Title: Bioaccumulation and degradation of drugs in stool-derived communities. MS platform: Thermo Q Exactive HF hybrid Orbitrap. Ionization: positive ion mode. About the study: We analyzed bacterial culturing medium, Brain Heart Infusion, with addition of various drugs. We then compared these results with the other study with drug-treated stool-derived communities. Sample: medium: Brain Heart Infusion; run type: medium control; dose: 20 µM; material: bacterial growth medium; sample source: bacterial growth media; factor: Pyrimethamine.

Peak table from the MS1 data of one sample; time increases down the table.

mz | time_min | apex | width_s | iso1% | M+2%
371.2288 | 2.44 | 6.2e5 | 2 | - | -
102.0552 | 2.44 | 4.5e6 | 3 | - | -
151.0579 | 2.44 | 3.1e6 | 3 | - | -
276.1343 | 2.44 | 2.7e6 | 2 | - | -
553.3346 | 2.44 | 2.0e6 | 4 | - | -
242.1134 | 2.44 | 2.0e6 | 2 | - | -
146.0812 | 2.44 | 2.0e6 | 2 | - | -
417.2133 | 2.44 | 1.8e6 | 3 | 24 | -
87.0267 | 2.44 | 1.8e6 | 2 | - | -
61.0113 | 2.44 | 1.6e6 | 2 | - | -
141.0820 | 2.44 | 1.3e6 | 2 | - | -
254.1612 | 2.44 | 1.2e6 | 2 | - | -
357.1768 | 2.44 | 1.1e6 | 4 | - | -
814.4559 | 2.44 | 1.0e6 | 2 | - | -
157.1022 | 2.44 | 9.5e5 | 2 | - | -
241.1546 | 2.44 | 7.8e5 | 3 | - | -
473.2976 | 2.44 | 5.5e5 | 2 | - | -
330.2135 | 2.44 | 5.1e5 | 3 | - | -
303.1552 | 2.44 | 4.2e5 | 2 | - | -
103.0545 | 2.44 | 3.8e5 | 3 | - | -
295.1765 | 2.44 | 3.8e5 | 4 | - | -
195.1605 | 2.45 | 3.3e6 | 2 | - | -
796.3642 | 2.45 | 1.8e6 | 3 | - | -
221.0921 | 2.45 | 1.7e6 | 3 | 14 | -
306.1473 | 2.45 | 1.5e6 | 2 | - | -
126.1027 | 2.45 | 1.3e6 | 2 | - | -
429.2709 | 2.45 | 1.2e6 | 4 | - | -
401.2873 | 2.45 | 1.1e6 | 2 | - | -
112.1032 | 2.45 | 6.0e5 | 2 | - | -
382.2451 | 2.45 | 5.9e5 | 2 | - | -
364.1884 | 2.45 | 5.7e5 | 2 | - | -
795.4247 | 2.45 | 5.6e5 | 2 | - | -
300.2026 | 2.45 | 5.1e5 | 2 | - | -
674.3520 | 2.45 | 4.6e5 | 3 | - | -
416.2503 | 2.45 | 4.0e5 | 3 | - | -
304.1502 | 2.45 | 3.4e5 | 3 | - | -
619.2907 | 2.46 | 4.5e6 | 3 | 35 | -
157.0973 | 2.46 | 1.4e6 | 3 | - | -
217.1183 | 2.46 | 7.6e5 | 3 | - | -
444.2817 | 2.46 | 7.1e5 | 2 | - | -
185.0920 | 2.46 | 5.5e5 | 2 | - | -
84.2664 | 2.46 | 4.7e5 | 3 | - | -
233.1128 | 2.46 | 3.8e5 | 2 | - | -
272.1970 | 2.46 | 3.5e5 | 3 | - | -
126.0550 | 2.46 | 3.4e5 | 3 | - | -
72.4882 | 2.46 | 2.1e6 | 3 | - | -
274.1761 | 2.46 | 1.8e6 | 2 | - | -
74.0969 | 2.46 | 1.7e6 | 10 | - | -
357.2132 | 2.46 | 1.4e6 | 3 | - | -
155.0815 | 2.46 | 1.3e6 | 2 | - | -
72.4895 | 2.46 | 1.2e6 | 2 | - | -
163.0979 | 2.46 | 8.2e5 | 3 | - | -
263.1713 | 2.46 | 7.6e5 | 2 | - | -
163.1022 | 2.46 | 6.2e5 | 2 | - | -
72.5997 | 2.46 | 6.0e5 | 2 | - | -
326.7052 | 2.46 | 5.5e5 | 2 | - | -
350.1729 | 2.46 | 5.1e5 | 2 | - | -
72.6009 | 2.46 | 4.2e5 | 2 | - | -
182.9852 | 2.46 | 4.2e5 | 3 | - | -
377.1918 | 2.46 | 3.8e5 | 3 | - | -
281.1496 | 2.47 | 4.6e6 | 2 | 19 | -
378.2023 | 2.47 | 3.8e6 | 3 | 18 | -
286.1761 | 2.47 | 3.2e6 | 3 | 18 | -
86.0604 | 2.47 | 2.0e6 | 2 | - | -
330.2025 | 2.47 | 1.9e6 | 3 | 24 | -
472.2765 | 2.47 | 1.9e6 | 4 | 21 | -
270.1560 | 2.47 | 1.7e6 | 3 | - | -
449.2395 | 2.47 | 1.4e6 | 3 | - | -
84.0812 | 2.47 | 1.3e6 | 3 | - | -
103.0869 | 2.47 | 1.0e6 | 2 | - | -
289.1392 | 2.47 | 9.1e5 | 3 | - | -
365.1919 | 2.47 | 9.1e5 | 3 | - | -
218.1023 | 2.47 | 7.7e5 | 3 | - | -
158.0811 | 2.47 | 7.2e5 | 3 | - | -
201.1234 | 2.47 | 6.6e5 | 3 | - | -
254.1135 | 2.47 | 5.4e5 | 3 | - | -
176.0918 | 2.47 | 5.1e5 | 2 | - | -
229.1184 | 2.47 | 4.4e5 | 3 | - | -
318.2024 | 2.47 | 4.4e5 | 2 | - | -
147.0895 | 2.47 | 4.0e5 | 2 | - | -
118.5973 | 2.47 | 3.9e5 | 2 | - | -
238.1074 | 2.47 | 3.7e5 | 2 | - | -
488.2520 | 2.47 | 3.7e5 | 4 | - | -
659.3399 | 2.48 | 4.1e6 | 2 | 39 | 9
411.2602 | 2.48 | 3.9e6 | 3 | 23 | -
130.0863 | 2.48 | 2.9e6 | 2 | - | -
780.3900 | 2.48 | 2.8e6 | 2 | 55 | -
181.0971 | 2.48 | 2.7e6 | 3 | 11 | -
546.2924 | 2.48 | 1.7e6 | 2 | 38 | -
245.1244 | 2.48 | 1.6e6 | 2 | - | -
373.2447 | 2.48 | 1.5e6 | 4 | - | -
187.1077 | 2.48 | 1.5e6 | 2 | - | -
245.1497 | 2.48 | 1.4e6 | 2 | - | -
262.1187 | 2.48 | 1.3e6 | 2 | - | -
698.4081 | 2.48 | 1.3e6 | 3 | 34 | -
141.0658 | 2.48 | 1.2e6 | 2 | - | -
367.1500 | 2.48 | 1.2e6 | 2 | - | -
470.2973 | 2.48 | 1.2e6 | 4 | - | -
620.2722 | 2.48 | 7.9e5 | 3 | - | -
359.2290 | 2.48 | 7.4e5 | 3 | - | -
74.9306 | 2.48 | 6.3e5 | 1 | - | -
723.4403 | 2.48 | 5.9e5 | 3 | - | -
385.2081 | 2.48 | 5.4e5 | 2 | - | -
446.2610 | 2.48 | 5.0e5 | 2 | - | -
380.1931 | 2.48 | 4.3e5 | 2 | - | -
226.0823 | 2.48 | 3.6e5 | 3 | - | -
720.3899 | 2.48 | 3.6e5 | 3 | - | -
316.1503 | 2.48 | 3.5e5 | 3 | - | -
696.3668 | 2.49 | 3.3e6 | 1 | - | -
686.3985 | 2.49 | 2.9e6 | 2 | 36 | -
245.1607 | 2.49 | 2.1e6 | 2 | - | -
681.3214 | 2.49 | 1.2e6 | 5 | - | -
328.1391 | 2.49 | 1.1e6 | 4 | - | -
311.1212 | 2.49 | 8.5e5 | 1 | - | -
183.1128 | 2.49 | 8.1e5 | 2 | - | -
310.1740 | 2.49 | 8.0e5 | 3 | - | -
122.0635 | 2.49 | 8.0e5 | 2 | - | -
354.1999 | 2.49 | 7.5e5 | 4 | - | -
156.0767 | 2.49 | 7.0e5 | 2 | - | -
224.1756 | 2.49 | 6.6e5 | 2 | - | -
568.2745 | 2.49 | 5.4e5 | 2 | - | -
105.0372 | 2.49 | 5.1e5 | 2 | - | -
588.3026 | 2.49 | 4.1e5 | 2 | - | -
225.1209 | 2.49 | 3.2e6 | 2 | 9 | -
551.2997 | 2.49 | 1.9e6 | 2 | 81 | -
243.1339 | 2.49 | 1.7e6 | 3 | 12 | -
708.3803 | 2.49 | 1.5e6 | 2 | 38 | -
573.2815 | 2.49 | 1.3e6 | 2 | 67 | -
89.0713 | 2.49 | 1.0e6 | 2 | - | -
562.2904 | 2.49 | 9.8e5 | 3 | 44 | -
181.0583 | 2.49 | 9.3e5 | 2 | - | -
222.1212 | 2.50 | 1.2e6 | 2 | - | -
134.1126 | 2.50 | 6.6e5 | 2 | - | -
247.1030 | 2.51 | 1.7e6 | 4 | - | -
525.2668 | 2.51 | 1.2e6 | 4 | 24 | -
124.0870 | 2.51 | 1.2e6 | 7 | - | -
315.0900 | 2.51 | 1.2e6 | 4 | - | -
259.1030 | 2.51 | 8.5e5 | 3 | - | -
641.2692 | 2.51 | 8.4e5 | 2 | 62 | -
383.0776 | 2.51 | 7.5e5 | 3 | - | -
245.0896 | 2.51 | 7.2e5 | 3 | - | -
201.0869 | 2.51 | 7.0e5 | 3 | - | -
165.0135 | 2.51 | 6.4e5 | 3 | - | -
731.3647 | 2.51 | 4.8e5 | 2 | - | -
327.0903 | 2.51 | 4.2e5 | 3 | - | -
798.3490 | 2.51 | 4.2e5 | 2 | - | -
709.2566 | 2.51 | 3.6e5 | 2 | - | -
362.0198 | 2.51 | 3.6e6 | 2 | 12 | -
245.0508 | 2.51 | 3.1e6 | 2 | 9 | -
313.0382 | 2.51 | 2.0e6 | 2 | - | -
381.0255 | 2.51 | 1.7e6 | 2 | - | -
634.8757 | 2.51 | 1.4e6 | 3 | - | -
607.2751 | 2.51 | 1.2e6 | 3 | 71 | -
430.0074 | 2.51 | 1.1e6 | 2 | - | -
350.1211 | 2.51 | 8.6e5 | 3 | - | -
770.8507 | 2.51 | 8.2e5 | 3 | - | -
267.0715 | 2.51 | 7.9e5 | 2 | - | -
449.0131 | 2.51 | 6.8e5 | 2 | - | -
132.0033 | 2.51 | 6.4e5 | 3 | - | -
675.2623 | 2.51 | 6.2e5 | 2 | 62 | -
838.8377 | 2.51 | 6.2e5 | 3 | - | -
703.3032 | 2.51 | 6.2e5 | 3 | - | -
335.0591 | 2.51 | 5.5e5 | 2 | - | -
215.1267 | 2.51 | 5.2e5 | 2 | - | -
497.9949 | 2.51 | 4.5e5 | 2 | - | -
105.0426 | 2.51 | 4.4e5 | 3 | - | -
163.0473 | 2.51 | 3.7e5 | 2 | - | -
517.0007 | 2.51 | 3.6e5 | 2 | - | -
433.9997 | 2.52 | 4.6e6 | 2 | 11 | -
498.9012 | 2.52 | 4.0e6 | 3 | 12 | -
501.9872 | 2.52 | 3.1e6 | 2 | 10 | -
566.8886 | 2.52 | 2.6e6 | 3 | 10 | -
294.0323 | 2.52 | 2.4e6 | 2 | - | -
185.1148 | 2.52 | 2.3e6 | 4 | 10 | -
236.0714 | 2.52 | 1.7e6 | 3 | - | -
637.9622 | 2.52 | 1.4e6 | 2 | - | -
301.1106 | 2.52 | 1.3e6 | 2 | - | -
136.0757 | 2.52 | 1.2e6 | 3 | - | -
547.2487 | 2.52 | 1.1e6 | 3 | 30 | -
702.8635 | 2.52 | 1.1e6 | 3 | - | -
165.0546 | 2.52 | 9.6e5 | 2 | - | -
437.0857 | 2.52 | 8.8e5 | 2 | - | -
705.9491 | 2.52 | 8.0e5 | 2 | - | -
569.2302 | 2.52 | 7.1e5 | 2 | - | -
505.0730 | 2.52 | 6.4e5 | 2 | - | -
573.0605 | 2.52 | 6.4e5 | 2 | - | -
218.1514 | 2.52 | 6.0e5 | 4 | - | -
369.0982 | 2.52 | 5.6e5 | 2 | - | -
773.9355 | 2.52 | 4.4e5 | 2 | - | -
203.0766 | 2.52 | 4.3e5 | 3 | - | -
236.1117 | 2.52 | 4.1e5 | 2 | - | -
312.0406 | 2.52 | 3.8e5 | 2 | - | -
841.9236 | 2.52 | 3.6e5 | 2 | - | -
569.9744 | 2.53 | 1.8e6 | 2 | - | -
176.0657 | 2.53 | 1.1e6 | 3 | - | -
170.1002 | 2.53 | 9.8e5 | 2 | - | -
80.1314 | 2.53 | 6.9e5 | 3 | - | -
206.0400 | 2.53 | 5.9e5 | 2 | - | -
96.0811 | 2.53 | 3.7e5 | 1 | - | -
146.1175 | 2.53 | 4.1e6 | 4 | 8 | -
